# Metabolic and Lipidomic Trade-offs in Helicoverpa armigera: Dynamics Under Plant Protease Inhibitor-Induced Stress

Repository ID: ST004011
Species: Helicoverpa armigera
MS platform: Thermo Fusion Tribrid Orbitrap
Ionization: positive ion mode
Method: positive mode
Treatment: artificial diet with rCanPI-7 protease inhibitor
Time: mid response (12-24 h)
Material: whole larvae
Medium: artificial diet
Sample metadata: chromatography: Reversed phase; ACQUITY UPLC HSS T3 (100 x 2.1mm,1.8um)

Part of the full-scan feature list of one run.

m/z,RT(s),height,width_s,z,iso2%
551.464,544,4.7e5,56,1,-
820.602,544,3.0e5,17,1,13
760.487,544,2.0e5,13,1,14
488.391,544,8.1e4,21,-,-
976.645,544,6.2e4,11,-,-
684.537,544,4.9e4,15,-,-
681.425,544,4.6e4,28,-,-
760.587,544,4.5e4,9,-,-
294.212,544,4.1e4,39,-,-
802.534,546,9.9e5,17,1,-
498.485,546,8.2e5,19,1,6
359.350,546,3.8e5,15,1,-
689.518,546,1.2e5,17,1,-
381.331,546,1.1e5,11,-,-
569.474,546,9.1e4,19,-,-
979.679,546,9.0e4,43,-,-
536.428,546,5.7e4,20,-,-
505.422,546,5.5e4,17,-,-
562.553,546,5.3e4,17,-,-
475.427,546,5.2e4,7,-,-
651.456,546,5.1e4,15,-,-
721.518,546,4.7e4,9,-,-
493.437,546,4.3e4,7,-,-
376.376,548,1.5e5,13,-,-
505.287,548,7.1e4,11,-,-
591.456,549,5.9e5,32,1,-
615.420,549,1.7e5,13,-,-
707.441,549,5.6e4,41,-,-
431.385,549,5.5e4,11,-,-
354.371,549,5.4e4,22,-,-
824.516,549,4.6e4,13,-,-
610.464,551,5.0e5,13,1,-
742.579,551,3.3e5,13,1,-
640.547,551,1.8e5,24,1,-
758.469,551,1.8e5,13,1,-
747.534,551,1.5e5,13,1,-
780.450,551,1.1e5,13,1,-
582.469,551,9.4e4,20,-,-
974.724,551,9.1e4,39,1,-
599.425,551,7.4e4,17,-,-
667.412,551,7.1e4,15,-,-
525.448,551,6.6e4,21,-,-
692.831,551,5.4e4,21,-,-
624.844,551,4.4e4,35,-,-
407.386,553,6.6e5,13,1,-
637.511,553,4.1e5,26,1,-
595.408,553,2.7e5,15,1,-
595.490,553,2.1e5,19,1,-
649.511,553,2.0e5,15,1,-
424.412,553,1.4e5,15,1,-
639.527,553,1.1e5,24,1,-
573.426,553,9.7e4,11,-,-
633.446,553,8.0e4,22,-,-
625.520,553,7.7e4,28,-,-
770.529,553,7.3e4,19,-,-
528.436,553,7.0e4,7,-,-
659.493,553,6.1e4,24,-,-
452.392,553,5.3e4,52,-,-
980.682,553,4.5e4,48,-,-
530.453,555,1.2e6,13,1,7
758.529,555,9.0e5,17,1,11
702.503,555,7.9e5,17,1,10
800.516,555,7.9e5,15,1,-
523.352,555,7.5e5,13,1,-
407.365,555,7.4e5,13,1,-
645.466,555,4.0e5,19,1,-
529.433,555,3.3e5,13,1,13
635.521,555,2.6e5,23,-,-
429.368,555,2.3e5,15,1,-
640.511,555,2.3e5,34,1,-
442.402,555,2.0e5,11,1,-
868.503,555,1.1e5,15,1,-
732.513,555,1.0e5,23,-,-
695.552,555,9.8e4,37,-,-
516.438,555,9.4e4,9,-,-
609.505,555,9.1e4,21,-,-
780.512,555,8.7e4,24,1,-
577.441,555,7.9e4,41,-,-
452.443,555,7.5e4,11,-,-
707.491,555,7.3e4,11,-,-
788.576,555,6.7e4,30,-,-
802.493,555,6.6e4,7,-,-
702.859,555,6.5e4,47,-,-
963.685,555,5.9e4,47,-,-
977.664,555,5.4e4,24,1,-
640.457,555,5.1e4,32,-,-
699.592,555,4.9e4,21,-,-
343.297,555,4.7e4,9,-,-
540.423,557,2.0e5,13,1,-
434.303,557,1.1e5,13,-,-
777.580,557,8.8e4,21,-,-
972.708,557,7.6e4,32,-,-
366.371,557,6.4e4,13,-,-
786.561,557,6.2e4,26,-,-
488.443,557,5.7e4,11,-,-
778.500,557,4.6e4,9,-,-
958.729,557,4.5e4,15,-,-
451.423,557,4.1e4,9,-,-
407.288,559,4.4e5,17,1,-
666.526,559,4.2e5,17,1,-
670.464,559,2.7e5,13,-,-
855.495,559,1.6e5,11,1,-
429.348,559,1.3e5,9,-,-
961.570,559,7.8e4,17,-,-
665.471,559,7.6e4,21,-,-
885.462,559,5.2e4,11,-,-
850.539,561,5.6e5,17,1,14
644.543,561,4.0e5,15,1,-
833.513,561,1.6e5,17,1,-
900.555,561,1.3e5,22,1,-
619.477,561,1.3e5,23,-,-
877.477,561,8.3e4,19,-,-
917.433,561,6.8e4,15,-,-
687.456,561,5.7e4,24,-,-
564.458,561,5.2e4,39,-,-
627.515,561,4.9e4,11,-,-
631.477,563,2.2e5,9,1,-
615.364,563,2.0e5,30,-,-
859.528,563,1.9e5,22,-,-
584.485,563,1.9e5,15,1,-
903.492,563,1.3e5,19,1,-
595.430,563,1.2e5,37,1,-
698.589,563,1.2e5,24,-,-
990.661,563,1.1e5,9,-,-
636.526,563,1.0e5,19,-,-
691.559,563,9.8e4,26,-,-
724.486,563,8.8e4,21,-,-
971.478,563,6.3e4,15,-,-
414.428,563,6.2e4,15,-,-
421.326,563,5.9e4,34,-,-
694.557,563,5.8e4,23,-,-
890.545,563,5.0e4,13,-,-
621.389,563,4.5e4,37,-,-
339.287,563,4.4e4,23,-,-
647.482,564,7.5e5,15,1,-
368.386,564,6.3e5,15,1,-
822.557,564,4.6e5,19,1,-
642.527,564,3.8e5,30,1,-
881.510,564,2.8e5,22,1,-
691.487,564,2.1e5,24,1,-
590.474,564,2.0e5,41,1,-
671.463,564,1.6e5,19,1,-
697.568,564,1.6e5,24,1,-
533.839,564,6.3e4,39,-,-
489.813,564,5.7e4,43,-,-
535.394,564,5.0e4,8,-,-
577.865,564,4.8e4,35,-,-
661.524,566,7.8e5,19,1,-
395.386,566,6.2e5,13,1,-
615.495,566,6.0e5,15,1,10
650.532,566,5.5e5,15,1,9
622.501,566,1.5e5,26,1,-
653.531,566,1.1e5,23,-,-
683.507,566,6.7e4,13,-,-
440.444,566,6.5e4,11,-,-
482.527,566,6.3e4,8,-,-
678.546,566,6.1e4,9,-,-
632.520,566,5.0e4,8,-,-
568.454,566,4.8e4,9,-,-
715.535,566,4.8e4,17,-,-
596.511,568,2.4e5,19,-,-
601.466,568,2.2e5,28,-,-
417.368,568,2.1e5,11,-,-
448.412,568,9.9e4,17,-,-
628.459,568,9.5e4,24,-,-
638.532,568,8.1e4,28,-,-
572.485,568,7.6e4,30,-,-
797.546,568,7.3e4,28,-,-
757.417,568,5.8e4,11,-,-
535.432,568,5.5e4,21,-,-
423.272,568,5.5e4,47,-,-
686.472,570,6.6e5,15,1,-
691.534,570,6.4e5,13,1,-
766.534,570,5.3e5,15,1,16
695.506,570,4.2e5,17,1,-
613.479,570,4.0e5,17,-,-
622.537,570,3.9e5,19,-,-
621.516,570,3.6e5,21,1,-
616.417,570,2.3e5,15,1,-
678.563,570,1.0e5,15,-,-
621.373,570,8.7e4,11,-,-
589.479,570,8.0e4,28,-,-
689.430,570,7.6e4,21,-,-
763.493,570,7.1e4,9,-,-
708.454,570,7.0e4,9,-,-
698.471,570,6.7e4,9,-,-
762.561,570,6.6e4,11,-,-
713.516,570,5.9e4,8,-,-
608.522,570,5.0e4,13,-,-
616.438,570,4.2e4,13,-,-
789.615,570,4.1e4,13,-,-
794.529,572,1.9e5,17,1,-
522.412,572,1.1e5,8,-,-
599.391,572,6.2e4,9,-,-
661.511,574,1.5e5,15,-,-
828.550,574,6.8e4,13,-,-
561.446,574,6.2e4,22,-,-
740.518,576,4.1e5,15,1,-
629.472,576,2.6e5,43,1,-
627.456,576,2.4e5,24,-,-
